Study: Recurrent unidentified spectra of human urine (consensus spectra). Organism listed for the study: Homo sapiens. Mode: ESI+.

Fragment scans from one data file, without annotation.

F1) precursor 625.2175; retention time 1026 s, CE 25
m/z Abundance
279.091 101
297.101 42
303.090 71
321.101 59
333.100 95
377.091 999
419.101 57
437.111 63
437.145 62
449.184 69

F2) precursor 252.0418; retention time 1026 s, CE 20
m/z Abundance
163.988 164
181.999 285
200.919 114
208.014 629
210.903 128
223.905 101
228.913 439
228.924 250
229.075 104
252.041 999

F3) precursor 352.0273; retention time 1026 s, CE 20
m/z Abundance
224.022 611
247.038 367
248.033 285
265.049 579
266.044 396
287.984 999
305.995 353
311.000 274
329.011 502
330.006 314

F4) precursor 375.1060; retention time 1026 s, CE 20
m/z Abundance
171.081 999
353.000 50

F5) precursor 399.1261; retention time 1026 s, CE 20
m/z Abundance
223.093 999
224.096 62
336.019 69
399.127 88

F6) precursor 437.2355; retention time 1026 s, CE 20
m/z Abundance
261.111 24
261.146 11
274.143 20
275.147 46
279.054 25
279.091 13
303.091 41
377.091 116
395.992 19
437.236 999

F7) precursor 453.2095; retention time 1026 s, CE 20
m/z Abundance
77.877 35
109.889 31
113.050 36
277.142 67
302.297 26
319.064 47
408.361 38
429.965 61
447.762 42
453.210 999

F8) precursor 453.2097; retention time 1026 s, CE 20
m/z Abundance
71.073 22
222.959 23
231.194 37
244.722 27
260.215 22
264.244 39
277.141 61
296.254 44
308.057 36
453.210 999

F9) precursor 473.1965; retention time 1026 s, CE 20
m/z Abundance
169.061 48
297.167 999
427.165 51
473.200 560

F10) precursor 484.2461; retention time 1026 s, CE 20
m/z Abundance
176.071 999
269.085 64
309.182 72
364.117 76
443.104 102

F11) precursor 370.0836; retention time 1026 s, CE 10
m/z Abundance
370.083 999
370.123 6
370.155 17

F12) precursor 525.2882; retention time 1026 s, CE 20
m/z Abundance
94.933 58
171.029 60
188.851 59
191.891 61
235.154 61
268.180 64
341.000 60
349.200 73
390.874 62
525.289 999

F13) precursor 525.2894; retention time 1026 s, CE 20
m/z Abundance
79.002 18
80.978 32
142.171 32
166.076 22
178.225 55
233.205 32
338.665 30
455.916 27
488.099 32
525.290 999

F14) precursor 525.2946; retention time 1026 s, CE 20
m/z Abundance
69.024 53
78.888 30
198.840 53
205.084 49
250.862 42
349.236 51
432.418 55
471.094 56
478.357 54
525.289 999

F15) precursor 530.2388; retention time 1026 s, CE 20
m/z Abundance
110.913 26
169.131 25
247.190 26
354.180 46
354.206 309
368.086 26
417.333 25
447.703 24
489.164 35
530.239 999

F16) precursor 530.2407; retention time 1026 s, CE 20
m/z Abundance
82.885 31
122.899 32
129.943 36
178.227 62
208.932 30
287.144 30
354.182 53
354.207 320
489.166 45
530.239 999

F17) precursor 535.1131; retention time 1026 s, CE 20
m/z Abundance
329.069 49
341.069 40
359.079 999
360.087 83

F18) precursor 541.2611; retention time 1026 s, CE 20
m/z Abundance
85.871 64
116.084 63
178.229 105
334.951 58
397.726 62
483.137 70
531.982 64
541.262 999

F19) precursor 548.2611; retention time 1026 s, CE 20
m/z Abundance
66.881 18
142.175 17
156.077 34
178.225 30
297.260 18
336.924 19
350.795 18
372.144 35
433.795 18
548.261 999

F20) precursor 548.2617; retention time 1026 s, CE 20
m/z Abundance
87.875 23
90.047 23
140.900 23
156.077 31
263.063 23
280.303 26
360.212 23
455.986 28
513.446 28
548.261 999

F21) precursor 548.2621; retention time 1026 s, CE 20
m/z Abundance
156.077 43
177.112 23
183.215 22
238.018 22
240.923 23
296.221 23
318.891 23
439.338 28
459.658 24
548.262 999

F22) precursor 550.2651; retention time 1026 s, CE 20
m/z Abundance
91.084 17
104.939 19
235.133 22
305.914 18
352.070 17
369.324 17
374.233 37
397.361 19
453.112 19
550.265 999

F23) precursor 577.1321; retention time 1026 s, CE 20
m/z Abundance
178.226 83
355.071 73
359.079 118
359.116 90
360.078 999
361.075 116
401.123 188
420.098 128
457.117 127
536.110 362

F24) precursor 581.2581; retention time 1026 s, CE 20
m/z Abundance
171.081 43
178.226 126
263.044 42
405.225 999
581.258 298

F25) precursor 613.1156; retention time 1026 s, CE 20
m/z Abundance
178.219 49
318.052 999

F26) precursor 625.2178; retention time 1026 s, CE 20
m/z Abundance
286.154 49
333.101 116
363.111 58
377.091 999
419.103 70
437.112 414
437.145 138
449.186 90
458.561 49
613.463 49

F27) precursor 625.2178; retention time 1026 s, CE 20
m/z Abundance
178.227 50
333.101 103
377.091 999
419.101 67
437.111 315
449.186 136

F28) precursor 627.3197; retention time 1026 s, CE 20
m/z Abundance
114.065 17
178.229 41
318.054 18
319.062 37
355.069 22
372.111 32
415.091 153
433.102 21
627.320 999

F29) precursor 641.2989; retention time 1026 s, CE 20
m/z Abundance
66.958 32
310.897 34
335.365 33
350.952 31
350.980 32
358.291 31
387.857 31
549.842 33
584.108 32
641.300 999

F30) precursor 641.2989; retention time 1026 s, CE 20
m/z Abundance
54.907 28
146.129 26
166.955 27
174.116 28
243.066 29
259.804 25
317.278 27
494.172 27
636.385 30
641.299 999
